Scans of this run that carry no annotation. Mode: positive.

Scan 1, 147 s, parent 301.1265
<10%: 180.9849 181.1556 212.0824 232.0270 239.1485 242.8775 247.8952 248.9606 283.1325 | >30%: 301.1257

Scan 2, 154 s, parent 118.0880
<10%: 74.9548 91.0481 96.9912 | 10-30%: 115.0507 | >30%: 118.0871

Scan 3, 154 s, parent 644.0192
<10%: 124.0808 268.8198 280.0278 342.3301 453.0712 537.6871 584.0219 602.0079 | 10-30%: 640.9997 | >30%: 644.0170

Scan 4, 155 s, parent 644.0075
<10%: 206.9821 265.0110 332.1269 352.9373 465.0100 469.1253 602.0200 642.2478 | 10-30%: 640.9988 | >30%: 644.0093

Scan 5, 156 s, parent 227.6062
10-30%: 89.0597 148.0574 161.0663 163.0268 163.9441 189.0444 | >30%: 145.0164 183.0775 205.0920 207.0550

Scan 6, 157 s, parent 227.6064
<10%: 226.0994 | 10-30%: 139.0517 145.0191 146.0184 163.0297 189.0433 | >30%: 161.0649 183.0793 205.0913 207.0545

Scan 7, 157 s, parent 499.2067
<10%: 190.0490 259.0878 303.1024 321.1265 455.1943 479.2484 | 10-30%: 277.0934 454.2014 497.2487 | >30%: 453.1972

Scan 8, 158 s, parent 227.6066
10-30%: 126.0432 149.0085 153.9526 163.0271 205.0568 | >30%: 161.0636 183.0809 189.0449 205.0901 207.0534

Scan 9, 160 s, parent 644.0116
<10%: 242.9262 422.8669 423.1623 457.9998 517.2017 603.0193 641.5201 | 10-30%: 640.9963 | >30%: 602.0214 644.0115

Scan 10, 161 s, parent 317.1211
<10%: 133.0775 241.0755 249.0733 305.0347 315.2162 | 10-30%: 89.0592 229.0989 255.2099 273.0963 | >30%: 317.1246

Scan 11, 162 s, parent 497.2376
>30%: 495.2413 497.2382

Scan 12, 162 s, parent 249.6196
10-30%: 145.0166 189.0449 190.0502 233.0717 | >30%: 161.0638 163.0280 183.0780 205.0933 207.0542 227.1041

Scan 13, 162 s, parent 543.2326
10-30%: 84.0040 233.0730 251.0775 277.0991 321.1251 365.1530 453.2022 541.2904 | >30%: 497.2270 498.2337

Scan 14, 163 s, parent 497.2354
>30%: 495.2399 497.2346

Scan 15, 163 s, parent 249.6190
10-30%: 162.0643 183.0787 205.0931 218.1003 | >30%: 161.0636 163.0293 189.0407 207.0561 227.1038 233.0722

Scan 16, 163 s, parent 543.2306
<10%: 207.0584 321.1182 413.1014 | 10-30%: 233.0689 251.0786 277.0945 453.2023 498.2327 541.2874 | >30%: 497.2274

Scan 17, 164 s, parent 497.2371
<10%: 437.2369 | 10-30%: 497.2397 | >30%: 495.2407

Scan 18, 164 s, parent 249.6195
10-30%: 139.0525 147.0491 163.0305 174.0771 207.0607 208.9545 | >30%: 189.0430 205.0931 227.1054 233.0707

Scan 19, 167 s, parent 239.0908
<10%: 143.0937 151.1112 155.9719 174.9025 209.9790 223.0240 227.0471 232.0455 | 10-30%: 89.0597 | >30%: 239.0905

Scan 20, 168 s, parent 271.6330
10-30%: 89.0619 145.0161 183.0791 251.0771 | >30%: 189.0442 205.0884 207.0551 227.1055 233.0660 249.1164

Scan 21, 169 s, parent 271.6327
10-30%: 189.0463 205.0922 207.0543 227.1033 259.0871 | >30%: 163.0263 183.0778 196.0849 233.0727 249.1171

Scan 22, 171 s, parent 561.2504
<10%: 133.0898 134.0916 221.0065 250.1081 413.9631 441.2108 442.0111 534.9293 | 10-30%: 143.0696 | >30%: 561.2466

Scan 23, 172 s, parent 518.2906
<10%: 103.0407 163.0943 191.0913 281.1652 371.2180 415.2601 | 10-30%: 177.1116 | >30%: 89.0602 133.0874 503.3082

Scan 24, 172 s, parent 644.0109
<10%: 165.0192 169.1266 311.9483 353.9557 523.2543 620.9773 641.5044 | 10-30%: 602.0326 | >30%: 641.0054 644.0089

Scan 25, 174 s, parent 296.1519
<10%: 89.0601 129.0795 193.0414 272.1828 277.0940 280.9048 294.1145 | 10-30%: 132.8855 | >30%: 294.1456 296.1504

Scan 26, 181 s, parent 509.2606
>30%: 91.0531 205.0522 246.9475 308.1813 328.0163 443.9333 474.0126 500.2754 506.3377 507.2266

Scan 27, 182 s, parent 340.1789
<10%: 89.0594 133.0826 144.0764 166.0737 188.1036 196.0879 219.1004 338.1742 338.6692 | >30%: 340.1794

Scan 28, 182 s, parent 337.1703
<10%: 133.0869 177.1125 188.1031 207.0551 277.0972 315.1551 329.1920 | 10-30%: 89.0622 166.0901 | >30%: 337.1693

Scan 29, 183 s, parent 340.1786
<10%: 89.0603 142.0624 166.0883 243.1463 254.1435 272.9507 283.1806 338.1695 338.6780 | >30%: 340.1783

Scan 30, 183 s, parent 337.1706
<10%: 144.0772 166.0886 177.1173 196.0842 207.0483 251.0787 329.1880 | 10-30%: 89.0593 133.0858 | >30%: 337.1714

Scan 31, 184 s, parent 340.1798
<10%: 89.0590 144.0801 222.1494 241.1578 293.0352 300.9361 332.7791 336.0145 338.6729 | >30%: 340.1796

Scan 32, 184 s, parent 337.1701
<10%: 133.0864 166.0885 207.0518 210.1227 277.0920 | 10-30%: 89.0597 144.0772 188.1042 315.1586 | >30%: 337.1702

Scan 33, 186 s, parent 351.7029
<10%: 265.1617 | 10-30%: 134.0916 177.1155 188.1053 221.1382 250.1693 | >30%: 89.0611 133.0848 144.0769 166.0903

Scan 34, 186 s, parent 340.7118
<10%: 80.0552 87.0413 | 10-30%: 90.0655 102.0671 124.0822 146.0932 155.0989 177.1132 | >30%: 89.0601 133.0868

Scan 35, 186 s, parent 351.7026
10-30%: 122.0656 188.1047 254.1342 283.1807 331.1745 | >30%: 89.0602 133.0871 144.0781 166.0916 177.1113

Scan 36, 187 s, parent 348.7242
10-30%: 103.0440 124.0810 155.0939 221.1396 303.1386 340.2116 | >30%: 89.0605 133.0871 144.0775 177.1105

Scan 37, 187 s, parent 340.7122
<10%: 168.1065 | 10-30%: 80.0575 87.0456 102.0698 111.0744 124.0790 155.1000 | >30%: 89.0598 133.0874 177.1114

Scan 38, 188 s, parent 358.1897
10-30%: 89.0610 147.0637 239.1160 241.0726 | >30%: 133.0846 151.0648 166.0904 188.1037 340.2116 340.7107

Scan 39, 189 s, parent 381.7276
10-30%: 134.0903 144.0758 362.7173 373.2128 | >30%: 89.0612 133.0857 166.0893 177.1097 188.1062 210.1163

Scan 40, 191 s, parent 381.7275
10-30%: 189.0415 210.1178 221.1383 362.7343 | >30%: 89.0607 133.0859 166.0925 177.1111 188.1018 373.2119

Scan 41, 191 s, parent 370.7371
10-30%: 155.0990 175.1049 239.1464 243.1507 297.9893 362.2198 | >30%: 89.0613 133.0875 177.1133 199.1253

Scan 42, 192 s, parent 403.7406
10-30%: 144.0794 381.1994 395.2317 | >30%: 89.0596 133.0839 166.0918 177.1144 188.1027 210.1180 384.2393

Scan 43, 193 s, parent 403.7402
10-30%: 166.0911 210.1208 221.1375 232.1317 254.1476 384.2368 | >30%: 89.0602 133.0854 188.1029 395.2275

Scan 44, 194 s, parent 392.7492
<10%: 171.0041 | 10-30%: 87.0432 134.0925 149.0220 177.1181 221.1385 243.1496 | >30%: 89.0607 133.0858 155.1004

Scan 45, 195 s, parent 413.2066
10-30%: 133.1065 | >30%: 89.0592 133.0880 166.0894 173.0836 177.1095 221.1328 232.1325 402.2196 410.6921

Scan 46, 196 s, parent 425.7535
10-30%: 134.0907 232.1303 | >30%: 89.0610 133.0881 166.0913 177.1099 188.1011 210.1166 221.1410 417.2356

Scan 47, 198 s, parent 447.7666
10-30%: 232.1264 254.1443 | >30%: 89.0594 133.0868 166.0908 177.1127 210.1167 221.1403 439.2527 439.7550

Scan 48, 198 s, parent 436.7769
<10%: 217.1044 | 10-30%: 144.0776 155.0956 166.0888 221.1397 428.2576 435.2182 | >30%: 89.0607 133.0862 177.1128

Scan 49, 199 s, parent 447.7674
10-30%: 134.0897 177.1130 188.1048 232.1311 428.7679 | >30%: 89.0604 133.0874 144.0796 210.1195 439.2554

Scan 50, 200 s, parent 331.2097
<10%: 87.1022 185.1194 187.0261 194.9084 205.0146 270.1493 296.9889 299.9030 | 10-30%: 329.1930 | >30%: 331.2099

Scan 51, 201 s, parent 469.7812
10-30%: 188.1068 199.1267 254.1434 461.7642 | >30%: 89.0608 133.0853 177.1106 232.1308 458.7870 461.2699

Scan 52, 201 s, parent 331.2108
<10%: 177.0111 181.0369 229.0783 233.0701 269.8676 272.8745 313.1682 321.1134 | 10-30%: 329.1922 | >30%: 331.2098

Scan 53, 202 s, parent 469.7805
>30%: 89.0606 133.0885 177.1125 221.1376 232.1330 254.1420 450.2748 461.2701 461.7707 469.7821

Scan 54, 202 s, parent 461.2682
10-30%: 83.0500 144.0792 199.1205 221.1347 232.1324 385.6660 401.4399 | >30%: 89.0608 133.0885 177.1135

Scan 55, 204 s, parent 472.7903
10-30%: 80.0545 87.0460 102.0667 146.0996 166.0888 199.1268 221.1382 | >30%: 89.0593 133.0867 177.1134

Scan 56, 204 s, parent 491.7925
10-30%: 144.0768 221.1372 472.2958 | >30%: 89.0604 133.0856 166.0930 177.1129 188.1035 210.1152 483.2813

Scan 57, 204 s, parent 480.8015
10-30%: 175.0924 199.1232 210.1145 221.1390 222.1393 283.1506 479.2469 | >30%: 89.0616 133.0850 177.1123

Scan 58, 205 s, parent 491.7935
10-30%: 144.0778 210.1107 232.1311 | >30%: 89.0595 133.0874 177.1141 188.1047 254.1451 483.2757 483.7792

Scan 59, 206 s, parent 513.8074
10-30%: 210.1220 494.3065 502.8160 505.7908 | >30%: 89.0606 133.0852 188.1044 254.1437 505.2892 513.8038

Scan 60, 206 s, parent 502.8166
10-30%: 168.1107 219.1219 221.1362 243.1561 265.1651 494.3086 | >30%: 89.0583 133.0850 177.1136 501.2606

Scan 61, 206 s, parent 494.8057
10-30%: 87.0418 102.0672 199.1246 483.7850 493.2598 | >30%: 80.0540 89.0598 133.0871 177.1113 221.1401

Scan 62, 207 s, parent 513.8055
10-30%: 199.1245 221.1412 232.1307 254.1439 502.8124 505.7866 | >30%: 89.0604 133.0845 177.1114 505.2909

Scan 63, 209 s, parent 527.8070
10-30%: 124.0815 166.0883 188.1093 221.1432 232.1199 254.1443 | >30%: 89.0600 133.0882 144.0769 177.1119

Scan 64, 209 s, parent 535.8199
10-30%: 144.0779 | >30%: 89.0595 133.0855 177.1128 254.1433 524.8239 525.3333 527.3022 527.8137 535.8253

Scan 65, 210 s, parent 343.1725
<10%: 105.0675 112.9902 133.1024 165.0719 223.0958 278.8451 302.9654 315.1232 | 10-30%: 341.2540 | >30%: 343.1698

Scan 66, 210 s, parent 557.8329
10-30%: 144.0791 239.1550 243.1547 527.8076 | >30%: 89.0606 133.0826 177.1144 276.1577 549.3133 557.8365

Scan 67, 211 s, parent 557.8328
10-30%: 177.1118 265.1664 295.6935 547.3401 | >30%: 89.0619 133.0857 546.8426 549.3202 549.8226 557.8309

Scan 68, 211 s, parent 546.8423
10-30%: 254.1471 266.1688 397.2449 | >30%: 89.0599 133.0876 177.1105 210.1156 221.1405 243.1497 545.2917

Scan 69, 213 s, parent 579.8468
10-30%: 177.1173 | >30%: 89.0608 133.0871 568.8497 569.3604 569.8578 571.3403 571.8328 577.8622 579.8456

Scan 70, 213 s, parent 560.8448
10-30%: 124.0824 146.1003 155.1018 265.1652 558.8310 | >30%: 89.0601 133.0886 177.1134 199.1270 221.1374

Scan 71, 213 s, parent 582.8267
10-30%: 144.0769 232.1309 254.1440 571.8337 | >30%: 89.0597 177.1119 571.3369 579.8432 580.3469 582.8265

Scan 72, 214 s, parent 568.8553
10-30%: 146.0925 177.1167 188.1064 199.1302 210.1099 265.1681 | >30%: 89.0595 133.0868 567.2992 568.8553

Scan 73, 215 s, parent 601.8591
10-30%: 590.8687 591.3757 594.3409 599.3807 599.8813 | >30%: 89.0615 133.0867 177.1127 593.3414 601.8549

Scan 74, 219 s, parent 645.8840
10-30%: 177.1119 634.8823 637.3653 | >30%: 89.0605 133.0878 637.8748 643.4094 643.9088 644.0151 645.8800

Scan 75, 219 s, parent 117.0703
10-30%: 115.0551 | >30%: 117.0706

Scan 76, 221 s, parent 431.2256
<10%: 94.0308 168.1076 178.9743 281.0763 281.1071 328.9006 369.0295 | 10-30%: 133.0871 177.1102 | >30%: 431.2296

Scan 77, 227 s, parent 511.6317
10-30%: 131.0720 133.0870 144.0779 177.1058 259.1545 303.1773 479.2824 497.2979 | >30%: 89.0597 215.1266

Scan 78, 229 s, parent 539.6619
10-30%: 89.0607 133.0837 210.1153 216.1297 254.1372 276.1637 435.2626 | >30%: 177.1108 215.1285 523.3209

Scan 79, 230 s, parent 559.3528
<10%: 197.1162 347.2003 542.3199 557.3083 557.6555 | 10-30%: 216.1349 259.1572 523.3044 541.3221 | >30%: 215.1277

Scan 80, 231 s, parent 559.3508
10-30%: 133.0873 216.1286 259.1508 303.1833 347.1982 523.3089 541.3251 557.3060 559.3453 | >30%: 215.1292

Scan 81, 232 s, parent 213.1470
<10%: 117.0726 136.9762 188.9262 | 10-30%: 134.0321 159.0556 | >30%: 213.1478

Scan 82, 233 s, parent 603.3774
<10%: 216.1297 585.3538 586.3617 600.3983 | 10-30%: 197.1198 259.1548 303.1788 567.3449 | >30%: 215.1281 603.3779

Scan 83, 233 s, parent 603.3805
<10%: 89.0589 115.0728 586.3533 | 10-30%: 216.1326 303.1794 567.3282 568.3336 585.3434 603.3829 | >30%: 215.1287

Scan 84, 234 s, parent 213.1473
<10%: 125.9873 129.0705 143.0613 149.9373 151.0398 159.0652 167.0334 177.1348 | 10-30%: 173.0898 | >30%: 213.1451

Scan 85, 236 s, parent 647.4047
<10%: 89.0600 131.0910 611.3746 | 10-30%: 133.0878 303.1873 629.3761 644.0280 | >30%: 215.1291 259.1525 647.4021

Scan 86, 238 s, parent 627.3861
<10%: 185.1205 | 10-30%: 133.0806 215.1337 265.1606 311.9494 331.9537 599.6501 622.6988 | >30%: 624.0312 625.0365

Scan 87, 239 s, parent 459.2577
<10%: 81.0743 117.0681 133.0896 175.0967 281.8715 418.9951 442.1295 456.2606 457.2457 | >30%: 459.2553

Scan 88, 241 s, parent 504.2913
>30%: 89.0574 102.0656 149.1313 164.1063 168.1141 177.1117 188.1033 265.1685 294.9415 489.2996

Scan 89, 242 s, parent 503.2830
<10%: 80.0556 102.0674 146.0948 221.2299 328.1545 339.0570 403.3031 474.5767 498.6527 | >30%: 503.2823

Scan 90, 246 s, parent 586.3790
10-30%: 89.0616 131.0735 177.1112 243.1507 301.8254 551.3446 552.3442 | >30%: 133.0887 199.1324 586.3865

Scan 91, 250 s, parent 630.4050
<10%: 87.0334 89.0634 131.0707 149.1335 159.0004 613.6962 | 10-30%: 177.1189 450.2227 | >30%: 199.1339 630.3995

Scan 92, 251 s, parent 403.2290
<10%: 83.0482 107.0453 159.1129 267.9357 288.9933 378.0058 388.0027 | 10-30%: 164.0208 219.1147 | >30%: 403.2341

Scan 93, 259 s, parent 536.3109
<10%: 95.0859 163.0647 176.1115 281.1510 309.1347 481.2491 534.7772 | 10-30%: 316.9248 534.3419 | >30%: 536.3140

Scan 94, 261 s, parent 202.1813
<10%: 128.0475 173.8280 180.9867 189.1350 | 10-30%: 117.0718 145.9756 155.9707 | >30%: 174.1887 184.1713 202.1816

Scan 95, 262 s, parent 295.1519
<10%: 95.0872 133.0177 175.1081 213.1613 233.0692 238.0684 248.9688 252.8610 | 10-30%: 235.1348 | >30%: 295.1541

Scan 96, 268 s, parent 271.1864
<10%: 97.0977 115.9557 131.0050 215.0857 235.1321 252.2009 261.0672 266.0331 | 10-30%: 254.2523 | >30%: 271.1862

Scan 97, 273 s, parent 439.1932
<10%: 81.0686 105.0690 157.1038 225.1863 396.1258 416.0697 420.3048 | 10-30%: 259.1330 379.1687 | >30%: 439.1970

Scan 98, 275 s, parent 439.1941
<10%: 109.0707 119.0871 120.0914 135.1252 223.1483 347.1536 381.9436 | 10-30%: 177.1270 379.1700 | >30%: 439.1973

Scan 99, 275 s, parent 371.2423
10-30%: 174.9637 175.0428 177.1261 254.9225 325.2483 329.1903 369.3238 | >30%: 237.1515 280.9706 371.2397

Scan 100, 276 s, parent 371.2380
<10%: 120.9768 186.0308 265.1596 360.0171 | 10-30%: 147.0252 237.1491 288.9840 339.0088 349.0110 | >30%: 371.2418

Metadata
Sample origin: Homo sapiens
Mass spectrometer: maXis
Preparation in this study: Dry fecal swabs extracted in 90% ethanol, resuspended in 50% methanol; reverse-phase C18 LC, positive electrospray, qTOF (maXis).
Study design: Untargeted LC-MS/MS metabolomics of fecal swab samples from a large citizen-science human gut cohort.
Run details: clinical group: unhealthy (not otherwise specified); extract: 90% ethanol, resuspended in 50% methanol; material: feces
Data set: AmericanGut3K dataset
Keywords: Fecal
